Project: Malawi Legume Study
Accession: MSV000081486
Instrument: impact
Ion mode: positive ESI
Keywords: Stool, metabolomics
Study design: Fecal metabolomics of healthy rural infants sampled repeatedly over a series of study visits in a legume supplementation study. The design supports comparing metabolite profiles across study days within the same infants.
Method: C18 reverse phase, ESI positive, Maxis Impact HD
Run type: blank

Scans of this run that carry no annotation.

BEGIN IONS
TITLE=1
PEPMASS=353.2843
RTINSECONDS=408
331.3035 100
313.2935 28
349.3117 18
95.0162 18
332.3059 17
117.0735 12
77.0068 11
353.2874 10
131.0885 9
314.2931 6
147.0863 6
75.0274 6
END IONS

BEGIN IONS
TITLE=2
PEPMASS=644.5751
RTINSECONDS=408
171.0135 100
153.0036 31
137.0089 29
155.0205 25
172.0138 17
392.3049 14
391.3036 12
121.0128 11
157.0236 10
391.2657 9
189.0289 8
138.0062 7
641.4274 6
642.4716 6
642.5093 6
86.1042 6
271.2021 6
407.3003 6
END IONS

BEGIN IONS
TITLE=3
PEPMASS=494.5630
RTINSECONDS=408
494.5701 100
473.2579 11
368.2453 8
482.8106 8
458.3432 7
157.1221 7
462.2987 7
479.3703 7
105.0354 7
428.2466 7
80.9449 6
107.0693 6
415.2533 6
191.1499 6
479.4087 6
270.3107 6
220.0681 6
243.2897 5
END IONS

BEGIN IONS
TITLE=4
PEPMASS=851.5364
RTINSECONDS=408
851.5375 100
701.3837 10
368.7876 10
823.7856 10
87.0461 9
341.3115 9
805.5339 8
360.7886 8
662.2541 8
804.4333 8
551.4029 7
761.4299 7
847.5620 7
849.6414 7
187.1433 7
407.3129 7
312.3218 6
339.2145 6
END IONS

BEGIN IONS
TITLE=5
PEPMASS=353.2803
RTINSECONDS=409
331.3022 100
313.2928 28
332.3076 19
349.3135 18
353.2836 14
131.0896 12
117.0744 10
147.0816 9
93.0384 7
314.2961 6
79.0218 6
99.0638 5
121.0665 5
77.0076 5
95.0162 4
333.3106 4
END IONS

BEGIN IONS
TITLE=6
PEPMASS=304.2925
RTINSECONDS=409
107.0715 100
128.9538 49
225.1245 47
174.1165 44
190.9648 37
135.0791 32
139.1423 30
248.0850 30
END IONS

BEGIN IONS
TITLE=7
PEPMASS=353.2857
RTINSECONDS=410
331.3036 100
313.2922 26
332.3047 18
353.2881 15
349.3130 13
117.0734 12
95.0156 12
131.0885 11
147.0838 10
314.2924 8
75.0272 8
77.0060 8
93.0373 6
295.2825 5
121.0711 4
END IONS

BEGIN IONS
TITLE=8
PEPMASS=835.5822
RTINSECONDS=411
835.5831 100
832.6410 13
832.6912 13
387.2269 9
833.7393 9
786.0295 9
833.2036 9
517.9250 8
323.2925 8
832.4237 8
777.4776 8
552.5157 7
142.1174 7
157.1200 7
300.2576 7
568.4792 7
770.9526 7
328.0811 7
END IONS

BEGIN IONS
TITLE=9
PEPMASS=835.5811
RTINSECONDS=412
835.5818 100
356.7171 7
832.4456 6
233.0473 6
519.3334 6
101.0637 6
389.2498 6
509.1460 5
832.6248 5
506.2633 5
158.1314 5
184.0756 5
221.1375 5
283.1444 5
163.0165 4
457.1381 4
499.2779 4
831.4624 4
END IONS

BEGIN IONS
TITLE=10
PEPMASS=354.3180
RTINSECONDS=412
331.3031 100
354.3177 78
332.3058 31
95.0158 22
313.2942 21
349.3159 15
147.0829 9
333.3002 8
117.0717 7
77.0058 7
131.0893 6
314.2940 6
121.0684 5
93.0384 5
350.3150 5
79.0205 5
338.3433 5
107.0539 4
END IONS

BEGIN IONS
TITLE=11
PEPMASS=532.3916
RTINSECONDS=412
117.0902 100
175.1343 77
532.3914 71
233.1703 41
146.1101 32
99.0787 27
176.1404 23
359.7858 19
368.2927 18
204.1480 18
234.1778 16
291.2127 16
379.7729 16
515.4283 14
483.3502 14
529.5051 13
166.1251 12
530.1170 12
END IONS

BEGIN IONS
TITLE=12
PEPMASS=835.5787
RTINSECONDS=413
835.5774 100
184.0744 6
531.3630 4
833.5902 4
151.1541 3
793.5356 3
813.6119 3
283.2920 3
248.1813 3
794.5320 3
289.2060 3
535.3807 3
216.9883 3
211.0914 3
471.8734 3
314.2741 3
381.0218 3
833.5406 3
END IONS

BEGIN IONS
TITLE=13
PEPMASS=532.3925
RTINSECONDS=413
117.0913 100
175.1343 42
233.1772 23
146.1114 15
115.0742 9
99.0819 9
468.0299 8
101.0943 8
532.3918 8
291.2089 8
367.2706 7
256.8900 7
166.1276 6
298.3481 6
77.0626 6
475.3616 6
95.0821 6
530.2923 6
END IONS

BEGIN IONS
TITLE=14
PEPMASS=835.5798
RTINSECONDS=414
835.5822 100
832.6292 8
184.0739 7
346.0581 4
183.1198 4
121.1098 4
793.5178 4
171.0131 3
215.1308 3
288.8944 3
295.2040 3
195.1110 3
824.9458 3
231.9456 3
577.5139 3
394.3678 3
453.2044 3
532.2352 3
END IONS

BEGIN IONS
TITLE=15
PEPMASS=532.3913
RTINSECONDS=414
117.0914 100
175.1324 85
233.1746 28
146.1109 17
176.1372 13
532.3870 12
359.2841 11
204.1555 10
291.2156 9
368.2929 6
234.1748 6
291.1751 6
379.8029 6
515.4346 6
115.0762 5
530.3324 5
136.1062 5
99.0799 5
END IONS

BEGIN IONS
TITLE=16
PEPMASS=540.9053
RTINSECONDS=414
117.0916 100
175.1342 83
233.1756 46
186.1204 38
537.6173 28
215.1450 24
538.6195 24
115.0749 23
81.0324 22
251.1861 18
517.4267 17
389.2498 16
244.1684 14
313.1912 14
176.1381 13
291.2121 13
497.2718 12
539.3409 12
END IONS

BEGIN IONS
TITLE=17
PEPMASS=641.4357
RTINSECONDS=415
171.0146 100
641.4347 58
391.3051 44
155.0157 31
407.2968 22
153.0021 21
233.1729 11
639.4740 11
392.2963 10
137.0029 9
173.0146 9
639.3677 9
172.0169 8
133.0819 8
638.9569 7
545.3857 7
117.0892 7
448.3170 6
END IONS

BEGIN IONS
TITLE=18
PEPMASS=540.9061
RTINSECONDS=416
117.0909 100
175.1331 40
233.1733 29
291.2210 21
186.1234 18
81.0282 16
215.1392 13
313.1945 11
523.4206 10
538.6234 10
81.0729 9
157.1261 9
244.1643 9
371.2269 9
538.5560 9
312.2711 9
173.1168 8
393.3007 8
END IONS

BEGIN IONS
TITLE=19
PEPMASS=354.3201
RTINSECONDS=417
331.3015 100
354.3191 67
313.2938 32
332.3067 25
131.0887 20
95.0166 15
333.3044 13
117.0726 13
349.3100 12
75.0264 8
77.0061 7
314.2950 7
295.2855 4
350.3140 4
89.0442 4
127.0931 4
END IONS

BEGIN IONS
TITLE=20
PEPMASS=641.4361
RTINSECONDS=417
171.0135 100
641.4372 77
391.3113 40
153.0034 30
155.0154 27
137.0110 22
175.1360 22
172.0150 16
121.0146 16
407.2914 13
215.1496 11
392.3083 9
154.0024 8
76.0334 8
515.4268 7
638.9695 7
621.4286 6
393.2975 6
END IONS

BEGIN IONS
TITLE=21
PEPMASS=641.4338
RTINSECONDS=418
641.4385 100
171.0148 78
153.0044 20
121.0128 19
137.0098 17
391.3006 16
155.0175 14
392.3043 13
172.0122 10
639.4632 10
215.1459 9
407.3031 8
81.0299 8
117.0894 7
447.2884 6
632.8159 6
360.2559 6
189.0273 5
END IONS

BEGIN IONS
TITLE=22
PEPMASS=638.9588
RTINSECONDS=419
171.0127 100
117.0900 58
186.1259 45
407.3047 39
233.1755 35
391.2997 34
152.9988 31
635.4525 30
636.4470 24
637.3907 22
630.4072 21
102.0525 19
302.6984 19
570.8246 19
115.0790 18
307.2673 18
516.1967 18
638.9552 18
END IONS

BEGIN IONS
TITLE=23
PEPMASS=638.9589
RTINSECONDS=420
171.0115 100
155.0199 59
638.9626 35
153.0033 32
391.3183 29
407.2968 25
407.3175 23
186.1293 23
635.4485 19
215.1456 18
233.1761 18
355.2802 16
487.3320 16
186.0657 15
389.1229 15
153.0590 15
175.1435 15
630.4405 15
END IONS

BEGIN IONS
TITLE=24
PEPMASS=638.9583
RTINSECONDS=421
391.3081 100
175.1386 60
638.9607 47
171.0142 41
408.3016 35
137.0085 32
121.0134 31
153.0032 30
186.1228 28
273.1784 27
117.0890 26
291.2199 26
413.2942 26
204.1604 23
305.2498 21
567.2852 21
635.4684 21
327.7453 20
END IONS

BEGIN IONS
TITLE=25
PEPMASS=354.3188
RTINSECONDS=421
331.3034 100
354.3192 56
313.2945 32
332.3076 25
349.3167 15
131.0883 15
338.3429 14
95.0169 10
117.0729 8
77.0061 7
93.0364 6
149.0989 6
314.2936 6
147.0818 6
145.1058 5
295.2799 5
75.0269 5
333.2957 4
END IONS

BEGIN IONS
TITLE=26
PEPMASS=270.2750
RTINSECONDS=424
270.2779 100
179.9210 11
251.2335 8
111.0856 7
168.0771 6
230.1145 6
248.1410 6
205.1216 6
223.1485 5
95.0853 4
233.2224 4
236.7324 4
END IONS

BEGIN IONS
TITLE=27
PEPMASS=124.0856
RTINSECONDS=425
124.0858 100
123.0940 4
123.0643 4
END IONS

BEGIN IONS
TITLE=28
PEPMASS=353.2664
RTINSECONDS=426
331.3027 100
353.2689 30
313.2917 19
332.3070 18
95.0161 14
349.3130 14
117.0747 11
131.0883 10
147.0843 10
75.0279 6
350.3147 6
77.0058 6
111.1166 4
END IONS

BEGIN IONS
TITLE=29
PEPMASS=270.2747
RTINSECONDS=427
97.1017 100
213.1533 87
225.7501 72
222.1400 57
130.0684 54
211.1249 50
251.2092 50
252.1161 50
142.1078 48
83.0867 46
176.9592 46
204.1192 43
221.1478 43
109.1003 41
195.0973 41
127.1105 37
226.1010 37
END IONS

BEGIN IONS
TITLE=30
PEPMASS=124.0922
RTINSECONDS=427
79.0169 100
107.0614 100
83.0601 94
97.0282 66
END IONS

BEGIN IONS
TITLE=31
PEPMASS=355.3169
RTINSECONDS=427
331.3031 100
332.3063 24
313.2921 22
355.3217 19
95.0165 16
131.0881 15
349.3166 11
117.0735 10
353.2856 8
77.0057 8
314.2959 8
75.0269 7
93.0364 6
333.3076 5
79.0211 4
END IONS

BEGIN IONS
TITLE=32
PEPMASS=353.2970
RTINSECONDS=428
331.3027 100
313.2918 36
131.0888 35
332.3076 25
349.3098 19
77.0057 18
75.0278 18
95.0161 17
117.0746 11
99.0618 10
107.0520 9
149.0987 9
147.0820 9
93.0375 7
314.3006 7
295.2752 7
121.0673 7
113.0268 6
END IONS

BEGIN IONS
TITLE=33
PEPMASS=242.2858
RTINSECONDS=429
146.8546 100
209.8490 73
160.0858 63
167.0750 58
85.0999 56
107.9696 56
123.1176 56
173.0727 54
79.0578 42
END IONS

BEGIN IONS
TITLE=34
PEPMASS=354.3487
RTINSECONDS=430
331.3026 100
313.2934 25
332.3066 21
131.0885 18
349.3109 16
95.0161 15
117.0742 13
77.0073 11
314.2927 10
75.0265 8
135.0849 8
147.0840 8
107.0516 5
93.0377 5
121.0685 4
350.3083 4
END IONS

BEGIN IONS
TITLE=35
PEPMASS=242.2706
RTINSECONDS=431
85.1022 100
117.0725 61
110.1042 50
107.0884 46
214.0461 41
223.1690 37
219.0306 31
END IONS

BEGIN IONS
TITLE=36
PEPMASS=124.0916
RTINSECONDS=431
124.0885 100
82.0649 7
107.0640 3
97.0760 3
END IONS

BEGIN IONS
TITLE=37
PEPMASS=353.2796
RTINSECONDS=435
331.3033 100
77.0063 26
313.2912 25
332.3050 23
349.3123 19
131.0893 17
117.0732 16
95.0176 14
149.0994 10
314.2960 8
75.0262 8
353.2811 7
93.0375 6
113.0800 6
107.0520 6
350.3177 5
118.0753 5
145.1055 4
END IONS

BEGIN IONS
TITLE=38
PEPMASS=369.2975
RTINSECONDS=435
369.2966 100
349.3836 7
217.1920 7
324.3302 6
125.1374 6
203.1362 6
158.9667 6
221.1505 6
245.1238 5
359.2731 5
310.3122 5
330.1253 5
97.0664 5
367.3722 5
117.0751 4
352.3380 4
367.2622 4
324.2990 4
END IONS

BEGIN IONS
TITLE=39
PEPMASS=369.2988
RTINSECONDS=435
369.2954 100
359.2795 7
159.1037 6
103.0865 6
235.1483 5
81.0724 5
203.1375 5
203.8183 5
212.9229 5
322.7866 5
309.2277 4
331.2981 4
310.3005 4
132.0265 4
367.3358 4
113.1250 4
268.9888 4
367.3871 4
END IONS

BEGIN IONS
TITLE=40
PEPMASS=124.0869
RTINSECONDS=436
124.0869 100
84.0327 4
END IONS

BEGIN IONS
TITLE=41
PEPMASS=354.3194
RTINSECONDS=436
331.3021 100
354.3192 45
313.2936 27
332.3028 17
349.3143 13
131.0895 12
117.0721 10
95.0167 9
147.0823 8
77.0057 7
314.2962 6
145.1002 5
333.3063 5
135.0842 5
149.0963 4
75.0265 4
END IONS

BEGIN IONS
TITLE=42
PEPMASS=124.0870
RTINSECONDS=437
124.0878 100
115.9646 4
END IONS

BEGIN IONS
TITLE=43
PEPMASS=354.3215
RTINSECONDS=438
331.3036 100
354.3192 56
313.2918 25
332.3062 21
349.3142 20
117.0746 16
77.0070 14
131.0889 14
95.0162 12
75.0279 12
314.2975 11
147.0845 8
79.0202 5
97.1030 5
350.3196 5
333.3003 5
135.0844 5
END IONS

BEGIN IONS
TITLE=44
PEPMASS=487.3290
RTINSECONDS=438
487.3250 100
485.3485 14
485.4122 14
166.0846 11
485.3290 9
97.1008 9
460.2416 9
206.1444 8
469.3198 8
273.0953 7
484.4313 7
159.1164 6
199.1354 6
283.2634 6
359.2922 6
382.2353 6
239.2421 6
279.0401 6
END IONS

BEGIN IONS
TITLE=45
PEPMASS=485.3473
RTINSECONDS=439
485.3490 100
213.1198 54
132.0597 45
327.2847 38
206.1530 34
373.2097 34
206.1126 32
313.2695 32
469.3058 30
250.1101 29
81.0667 28
194.9374 28
428.3647 28
478.3358 28
483.3125 28
368.4183 26
483.2653 26
165.0952 25
END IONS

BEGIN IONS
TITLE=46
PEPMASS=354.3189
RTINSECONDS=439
331.3036 100
354.3192 54
313.2923 28
332.3061 26
349.3144 13
131.0894 12
95.0172 11
314.2952 8
147.0840 8
75.0270 7
117.0741 7
333.3091 6
350.3184 4
END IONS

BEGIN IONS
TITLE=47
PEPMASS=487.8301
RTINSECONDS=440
487.8257 100
485.3830 47
157.1233 27
453.3603 27
327.2021 26
109.0945 24
206.0403 23
235.1398 22
354.2384 22
117.0896 21
318.1802 21
405.3239 21
299.2670 20
344.2816 20
213.0009 19
479.9813 19
486.3219 19
175.1287 19
END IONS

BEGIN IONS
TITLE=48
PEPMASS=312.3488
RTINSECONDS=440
149.0599 100
270.2840 81
252.1215 39
270.2545 37
275.1260 34
81.0039 31
138.0517 28
85.1025 25
111.0472 25
272.2834 25
271.2116 22
295.3003 21
187.1474 18
END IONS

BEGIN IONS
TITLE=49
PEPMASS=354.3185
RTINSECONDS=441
331.3040 100
354.3185 72
313.2939 28
332.3073 24
131.0899 20
95.0174 18
117.0727 14
349.3145 13
75.0273 13
77.0067 12
147.0829 8
314.2957 7
107.0529 7
93.0384 5
333.3083 5
149.0976 4
END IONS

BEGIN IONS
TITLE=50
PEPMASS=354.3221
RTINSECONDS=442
331.3044 100
354.3199 59
313.2925 28
332.3064 21
349.3152 13
95.0163 13
77.0067 10
131.0893 9
147.0836 8
93.0377 7
314.2972 7
75.0280 6
117.0727 6
END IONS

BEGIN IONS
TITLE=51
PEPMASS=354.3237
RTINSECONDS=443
331.3044 100
354.3207 62
313.2946 35
332.3076 21
349.3138 16
95.0166 12
77.0060 11
147.0846 9
131.0897 9
117.0734 8
333.2971 5
314.2968 5
75.0260 4
END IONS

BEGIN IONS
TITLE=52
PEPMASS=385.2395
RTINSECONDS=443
385.2386 100
383.2769 43
338.3432 33
139.1117 14
325.3346 13
240.1723 8
184.0730 8
324.3343 8
95.0187 8
227.1104 8
361.3374 8
207.1154 7
143.0097 7
203.0638 7
322.3200 7
340.3462 7
352.8055 7
323.3138 6
END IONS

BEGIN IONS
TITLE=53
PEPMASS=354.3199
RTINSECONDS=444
331.3040 100
354.3195 63
313.2938 31
332.3059 27
95.0166 14
131.0897 12
349.3125 12
75.0279 9
117.0736 6
314.2981 6
333.3016 6
147.0855 6
77.0054 5
350.3188 5
END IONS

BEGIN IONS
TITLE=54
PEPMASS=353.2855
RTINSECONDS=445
331.3036 100
313.2926 22
349.3163 18
332.3087 17
95.0169 13
117.0736 12
353.2867 11
147.0848 11
131.0892 11
77.0069 11
75.0276 9
79.0218 5
93.0376 4
121.0691 4
END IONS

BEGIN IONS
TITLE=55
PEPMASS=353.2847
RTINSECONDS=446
331.3037 100
332.3061 23
313.2932 22
349.3128 16
353.2829 11
95.0163 10
75.0268 8
77.0072 8
314.2933 5
147.0825 5
79.0210 4
131.0888 4
159.1210 4
END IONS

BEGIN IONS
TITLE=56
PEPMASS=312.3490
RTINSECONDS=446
270.2803 100
149.0555 55
239.2132 16
109.0597 15
123.1127 15
117.0804 14
121.0596 13
181.0727 13
254.0453 13
105.0725 12
81.0616 12
147.0820 12
80.0208 11
237.1038 11
272.2847 11
186.8884 11
310.3049 11
77.0071 10
END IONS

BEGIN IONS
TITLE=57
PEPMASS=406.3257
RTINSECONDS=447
406.3299 100
360.3337 10
127.1087 7
145.0516 7
346.1252 7
191.1089 6
404.2333 6
169.0694 6
125.0033 6
264.2721 6
171.0129 6
315.9836 6
399.3489 6
361.3280 5
179.1619 5
280.0934 5
399.7300 5
404.3124 5
END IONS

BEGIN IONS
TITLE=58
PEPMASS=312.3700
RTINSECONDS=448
270.2812 100
208.0593 20
149.0696 17
309.1937 17
93.0355 16
75.0253 15
237.1201 15
83.0870 13
155.0419 13
233.1222 13
147.0755 12
271.1532 11
253.0767 11
142.9415 10
188.0518 10
271.2771 9
END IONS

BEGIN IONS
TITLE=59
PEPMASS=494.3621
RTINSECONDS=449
457.4066 100
139.0835 75
492.2883 75
263.2383 73
260.1437 67
193.0703 62
491.4654 60
117.0952 56
98.9913 54
270.3171 54
331.1608 54
449.3804 54
384.7437 52
175.1329 48
283.1685 48
293.2233 48
123.0388 46
215.0406 46
END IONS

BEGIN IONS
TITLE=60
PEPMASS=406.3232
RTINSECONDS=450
360.3224 100
149.0199 49
213.0305 47
373.2137 44
149.1377 43
233.0254 40
397.2834 38
390.2542 35
361.3153 34
156.9827 31
368.3951 31
123.0403 29
404.3520 26
357.2299 24
END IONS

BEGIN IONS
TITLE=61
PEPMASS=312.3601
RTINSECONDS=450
312.3645 100
270.2821 15
123.0426 5
271.2736 5
256.2221 4
185.0097 4
129.1249 3
310.3065 3
75.0278 3
117.0722 3
251.1632 3
243.0956 3
95.0816 2
111.1174 2
130.9630 2
151.0026 2
310.3370 2
266.9836 2
END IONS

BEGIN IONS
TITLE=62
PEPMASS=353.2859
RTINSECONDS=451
331.3051 100
332.3069 29
313.2927 28
75.0264 26
117.0742 23
95.0162 23
131.0893 22
353.2831 18
349.3150 16
77.0060 11
149.0980 11
314.2969 11
135.0845 10
93.0378 9
89.0413 9
79.0214 9
99.0649 8
163.1176 7
END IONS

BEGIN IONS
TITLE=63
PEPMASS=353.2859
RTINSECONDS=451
331.3023 100
353.2839 38
332.3088 30
313.2926 29
95.0170 19
349.3130 18
117.0739 14
147.0825 11
135.0838 10
93.0378 10
131.0887 8
75.0269 7
77.0078 6
107.0511 6
251.2749 5
314.2991 5
97.0485 4
97.1022 4
END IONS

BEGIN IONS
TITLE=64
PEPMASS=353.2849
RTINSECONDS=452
331.3040 100
313.2927 26
332.3055 23
349.3156 20
147.0840 19
131.0897 19
95.0160 18
117.0748 15
353.2863 15
75.0279 12
77.0063 12
93.0380 10
295.2853 7
149.1000 7
333.3020 6
350.3210 6
97.1027 5
103.0587 5
END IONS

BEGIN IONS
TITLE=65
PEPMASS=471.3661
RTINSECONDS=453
471.3654 100
469.3320 23
329.1797 6
137.0086 6
469.3815 6
469.2870 5
363.1827 5
248.2090 5
254.1368 5
254.0054 5
227.2036 4
297.2744 4
341.3100 4
101.0740 4
451.3887 4
452.3842 4
205.0378 3
365.0274 3
END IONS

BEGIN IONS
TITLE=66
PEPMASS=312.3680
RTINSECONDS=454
270.2791 100
271.2809 24
125.0340 8
151.0760 8
149.0586 7
247.2206 7
99.0798 7
125.9877 7
177.1289 6
271.2561 6
148.9516 6
310.1459 6
183.1609 5
123.0851 5
232.1152 5
272.2924 5
149.0953 5
310.2987 4
END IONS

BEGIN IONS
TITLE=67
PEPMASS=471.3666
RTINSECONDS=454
471.3696 100
469.3369 21
469.2942 15
171.0178 10
155.0153 9
455.3337 8
463.7910 7
130.1499 7
299.2648 7
428.2682 7
285.0542 6
307.1059 6
435.2874 6
137.0110 6
235.1632 6
219.0367 5
329.8181 5
424.4593 5
END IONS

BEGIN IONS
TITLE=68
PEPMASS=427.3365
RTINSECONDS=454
427.3418 100
324.3215 12
385.2408 10
407.3091 8
311.3018 8
425.2195 8
405.2662 7
315.2564 7
329.8381 7
322.3153 6
166.1274 6
308.3331 6
326.3251 6
156.0955 5
191.0633 5
353.0606 5
425.3673 5
85.0978 4
END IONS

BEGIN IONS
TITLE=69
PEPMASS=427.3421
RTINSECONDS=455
427.3419 100
324.3174 6
311.2999 5
385.1722 5
340.1589 5
408.3875 5
387.3083 5
105.0439 4
191.1003 4
235.1188 4
297.1944 4
131.0766 4
425.3623 4
229.1880 3
312.2926 3
315.2546 3
137.1329 3
409.3258 3
END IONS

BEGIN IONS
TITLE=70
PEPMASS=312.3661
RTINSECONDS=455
312.3632 100
270.2796 12
271.2845 4
149.0603 4
76.9999 3
131.0909 3
108.0511 2
172.9811 2
255.0827 2
288.2923 2
293.2711 2
310.2217 2
95.0143 2
97.0998 2
183.0632 2
192.0383 2
309.2582 2
292.8996 2
END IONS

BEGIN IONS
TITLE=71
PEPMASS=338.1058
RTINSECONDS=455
338.1097 100
121.1031 19
191.0632 12
304.7350 11
157.1230 10
95.0852 10
145.0669 9
153.1667 9
177.0942 9
125.0863 8
321.3176 8
98.1042 8
157.1414 8
322.3174 7
193.0769 7
296.1366 7
323.0945 6
336.1714 6
END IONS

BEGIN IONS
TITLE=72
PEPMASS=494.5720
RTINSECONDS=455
270.3178 100
255.0838 61
313.2631 56
171.0205 54
151.1140 49
373.2701 48
413.3155 46
492.1926 41
327.2522 39
447.3406 39
111.1120 38
117.0877 38
117.1222 38
363.1773 37
155.0110 32
153.0046 31
339.2910 31
121.0997 30
END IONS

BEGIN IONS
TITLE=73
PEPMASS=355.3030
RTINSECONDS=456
331.3035 100
313.2928 28
332.3064 24
131.0894 16
349.3181 15
95.0171 13
77.0064 11
117.0754 8
93.0374 7
350.3176 6
333.3076 6
75.0263 5
314.2932 5
147.0835 5
END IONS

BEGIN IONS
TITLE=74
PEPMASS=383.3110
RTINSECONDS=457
383.3138 100
338.3390 43
381.3324 12
360.2884 11
339.3323 11
153.1355 11
145.1353 10
303.3088 9
197.0777 8
380.2863 8
135.1185 8
211.2090 7
99.1190 7
233.2349 7
97.0663 7
350.3566 6
249.2184 6
271.0841 6
END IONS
